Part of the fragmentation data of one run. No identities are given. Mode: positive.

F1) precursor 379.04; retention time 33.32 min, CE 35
<peaks>
[310.13 40]
[311.01 100]
</peaks>

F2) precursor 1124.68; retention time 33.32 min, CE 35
<peaks>
[994.63 5]
[995.67 6]
[1065.62 65]
[1066.61 100]
[1105.64 15]
[1106.64 28]
</peaks>

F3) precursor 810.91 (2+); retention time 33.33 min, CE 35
<peaks>
[666.07 17]
[680.10 53]
[680.98 4]
[722.36 8]
[723.02 7]
[727.69 5]
[736.59 100]
[737.47 11]
[787.89 11]
[788.59 10]
[793.19 6]
[794.13 4]
[801.89 5]
[994.50 5]
[1065.41 9]
[1066.56 4]
[1164.49 20]
[1165.58 10]
[1221.72 9]
</peaks>

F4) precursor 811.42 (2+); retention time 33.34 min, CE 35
<peaks>
[308.33 3]
[666.13 12]
[680.26 49]
[681.06 12]
[722.97 18]
[727.82 4]
[736.77 100]
[737.54 28]
[788.26 15]
[788.92 9]
[793.38 6]
[794.17 5]
[802.07 6]
[994.40 4]
[1065.52 5]
[1066.46 6]
[1164.54 11]
[1165.50 13]
[1166.58 4]
[1221.54 5]
[1222.57 7]
</peaks>

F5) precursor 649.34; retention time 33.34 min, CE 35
<peaks>
[211.90 44]
[289.97 9]
[321.25 34]
[345.27 100]
[355.46 26]
[379.80 20]
[441.31 26]
[469.44 22]
[481.58 24]
[485.42 19]
[521.47 8]
[545.32 25]
[574.23 74]
[603.18 47]
</peaks>

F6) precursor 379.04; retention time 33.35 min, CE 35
<peaks>
[310.07 32]
[311.03 100]
</peaks>

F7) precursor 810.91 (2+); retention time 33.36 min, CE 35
<peaks>
[308.32 3]
[666.06 22]
[680.09 89]
[680.90 13]
[722.77 27]
[727.65 5]
[736.33 100]
[737.05 88]
[788.12 27]
[788.92 4]
[793.12 12]
[793.94 9]
[801.77 8]
[994.41 5]
[995.44 3]
[1065.52 12]
[1066.54 6]
[1164.49 26]
[1165.60 17]
[1221.59 13]
[1222.65 8]
</peaks>

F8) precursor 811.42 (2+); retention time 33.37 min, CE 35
<peaks>
[665.95 7]
[666.57 9]
[679.84 20]
[680.51 38]
[722.75 11]
[723.46 4]
[727.74 4]
[736.67 100]
[737.48 18]
[787.80 6]
[788.52 17]
[793.24 5]
[794.08 5]
[801.72 6]
[994.47 3]
[1065.44 5]
[1066.52 5]
[1164.52 12]
[1165.51 12]
[1166.64 4]
[1221.65 6]
[1222.65 6]
</peaks>

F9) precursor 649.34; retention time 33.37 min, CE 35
<peaks>
[207.94 13]
[393.27 17]
[425.08 13]
[435.34 21]
[438.11 15]
[451.20 53]
[581.01 14]
[620.53 16]
[631.40 100]
[632.36 57]
</peaks>

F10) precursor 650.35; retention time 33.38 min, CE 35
<peaks>
[215.23 45]
[229.60 34]
[265.38 14]
[311.06 40]
[369.16 55]
[373.36 84]
[388.95 56]
[435.63 59]
[442.07 48]
[452.64 74]
[479.53 95]
[484.80 27]
[540.49 100]
[603.06 91]
[604.21 19]
[609.05 37]
[623.57 16]
[633.62 22]
</peaks>

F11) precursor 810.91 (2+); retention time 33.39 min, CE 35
<peaks>
[666.09 18]
[666.96 4]
[679.87 53]
[680.55 42]
[722.23 4]
[722.89 18]
[727.28 3]
[727.90 6]
[736.30 100]
[737.00 87]
[788.15 43]
[789.02 4]
[792.93 11]
[793.66 14]
[801.76 6]
[994.40 6]
[995.58 4]
[1065.49 11]
[1066.48 3]
[1067.62 4]
[1164.52 27]
[1165.66 15]
[1166.70 4]
[1221.61 15]
[1222.63 4]
</peaks>

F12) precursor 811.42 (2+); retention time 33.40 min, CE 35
<peaks>
[666.13 12]
[671.62 3]
[680.13 51]
[681.05 12]
[722.34 4]
[723.11 11]
[727.74 4]
[736.67 100]
[737.51 29]
[788.16 18]
[788.93 6]
[793.08 4]
[793.90 8]
[801.86 7]
[994.47 3]
[1065.47 6]
[1066.50 5]
[1164.64 19]
[1165.67 12]
[1166.73 4]
[1221.61 6]
[1222.57 6]
</peaks>

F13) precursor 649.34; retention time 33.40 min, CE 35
<peaks>
[237.26 45]
[314.25 21]
[334.75 23]
[345.22 80]
[366.30 48]
[391.22 58]
[429.74 49]
[435.43 38]
[437.13 13]
[487.25 49]
[507.50 60]
[576.45 36]
[593.41 70]
[598.85 43]
[613.29 54]
[631.41 80]
[632.16 100]
</peaks>

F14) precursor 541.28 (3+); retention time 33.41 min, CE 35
<peaks>
[491.56 18]
[498.05 4]
[509.91 10]
[525.97 5]
[680.26 5]
[736.73 100]
[737.48 11]
</peaks>

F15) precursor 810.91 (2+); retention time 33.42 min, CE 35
<peaks>
[666.09 8]
[680.07 47]
[680.93 4]
[722.67 9]
[723.49 3]
[736.60 100]
[737.42 11]
[788.05 15]
[793.61 5]
[801.69 7]
[1065.46 6]
[1066.57 3]
[1164.57 14]
[1165.63 9]
[1221.59 7]
[1222.60 5]
</peaks>

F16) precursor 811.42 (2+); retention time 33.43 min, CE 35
<peaks>
[308.22 3]
[666.28 11]
[666.98 6]
[680.24 50]
[680.92 15]
[722.83 13]
[723.59 4]
[727.91 4]
[728.70 3]
[736.72 100]
[737.62 35]
[788.35 20]
[789.11 7]
[793.71 11]
[801.92 4]
[994.55 3]
[995.50 5]
[1065.50 4]
[1066.48 7]
[1164.57 11]
[1165.57 23]
[1166.58 5]
[1222.57 5]
[1223.66 3]
</peaks>

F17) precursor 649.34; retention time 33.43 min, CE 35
<peaks>
[307.29 30]
[329.82 16]
[345.17 100]
[422.25 18]
[424.21 20]
[465.78 54]
[617.40 16]
[631.28 27]
[632.33 14]
</peaks>

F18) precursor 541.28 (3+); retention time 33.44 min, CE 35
<peaks>
[491.45 14]
[498.24 3]
[509.92 9]
[526.06 5]
[680.30 5]
[736.76 100]
[737.51 5]
</peaks>

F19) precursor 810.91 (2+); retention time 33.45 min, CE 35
<peaks>
[308.21 4]
[439.30 3]
[456.34 5]
[538.19 4]
[555.35 4]
[666.07 23]
[671.58 4]
[679.87 55]
[680.49 39]
[722.74 26]
[727.41 3]
[728.05 8]
[736.33 90]
[737.09 100]
[787.98 21]
[788.76 15]
[793.18 13]
[794.03 8]
[801.73 6]
[994.46 7]
[1065.53 17]
[1066.57 7]
[1164.47 29]
[1165.52 16]
[1166.63 4]
[1221.57 15]
[1222.56 8]
</peaks>

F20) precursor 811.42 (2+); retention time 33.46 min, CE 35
<peaks>
[308.28 3]
[666.10 13]
[666.99 3]
[680.19 56]
[681.08 16]
[722.73 15]
[723.50 4]
[728.07 6]
[736.44 42]
[737.08 100]
[788.23 18]
[789.02 8]
[793.17 6]
[793.96 9]
[801.75 5]
[994.47 4]
[995.56 4]
[1065.52 7]
[1066.54 8]
[1164.51 14]
[1165.53 18]
[1166.58 6]
[1221.55 5]
[1222.55 7]
[1223.56 4]
</peaks>

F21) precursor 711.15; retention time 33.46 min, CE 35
<peaks>
[260.17 4]
[344.10 12]
[353.08 10]
[359.18 100]
</peaks>

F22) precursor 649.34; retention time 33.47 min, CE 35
<peaks>
[245.91 27]
[285.20 31]
[314.24 20]
[345.20 76]
[389.22 8]
[395.35 25]
[412.48 20]
[437.43 65]
[473.23 43]
[507.41 16]
[576.34 8]
[589.41 12]
[604.19 14]
[605.88 11]
[631.19 100]
[631.83 39]
</peaks>

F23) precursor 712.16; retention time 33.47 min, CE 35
<peaks>
[260.08 4]
[344.18 11]
[353.10 10]
[359.11 100]
[360.14 22]
</peaks>

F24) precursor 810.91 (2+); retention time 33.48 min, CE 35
<peaks>
[665.96 12]
[679.79 28]
[680.44 25]
[722.64 12]
[727.49 4]
[736.58 100]
[737.50 14]
[788.18 18]
[793.11 9]
[793.94 5]
[1065.52 10]
[1164.56 15]
[1165.61 8]
[1166.63 4]
[1221.56 6]
[1222.62 4]
</peaks>

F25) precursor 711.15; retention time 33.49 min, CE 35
<peaks>
[260.10 5]
[344.20 10]
[353.16 10]
[359.12 100]
</peaks>

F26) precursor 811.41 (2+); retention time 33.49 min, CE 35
<peaks>
[666.18 9]
[667.10 3]
[679.85 18]
[680.52 39]
[722.77 11]
[728.15 6]
[736.79 100]
[737.62 18]
[787.87 4]
[788.54 17]
[793.21 4]
[794.06 6]
[801.97 9]
[1065.52 5]
[1066.52 7]
[1164.53 10]
[1165.57 14]
[1166.62 5]
[1221.60 5]
[1222.67 6]
</peaks>

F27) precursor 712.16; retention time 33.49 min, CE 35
<peaks>
[260.13 5]
[344.05 12]
[345.19 9]
[353.07 8]
[354.14 5]
[359.16 100]
[360.15 67]
</peaks>

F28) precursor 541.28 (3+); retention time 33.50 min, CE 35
<peaks>
[491.53 9]
[509.89 9]
[525.86 6]
[680.18 5]
[736.84 100]
</peaks>

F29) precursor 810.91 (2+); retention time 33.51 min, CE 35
<peaks>
[666.11 17]
[679.80 28]
[680.48 31]
[722.39 7]
[723.17 8]
[727.64 5]
[728.56 3]
[736.61 100]
[737.45 10]
[788.13 21]
[793.19 7]
[794.01 3]
[801.82 5]
[994.46 4]
[1065.48 8]
[1066.48 4]
[1164.56 18]
[1165.56 11]
[1221.58 9]
[1222.59 5]
</peaks>

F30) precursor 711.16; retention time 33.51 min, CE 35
<peaks>
[260.12 4]
[344.20 10]
[353.14 8]
[359.13 100]
</peaks>

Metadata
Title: Comparison of leaf metabolites among spinach varieties 2
Repository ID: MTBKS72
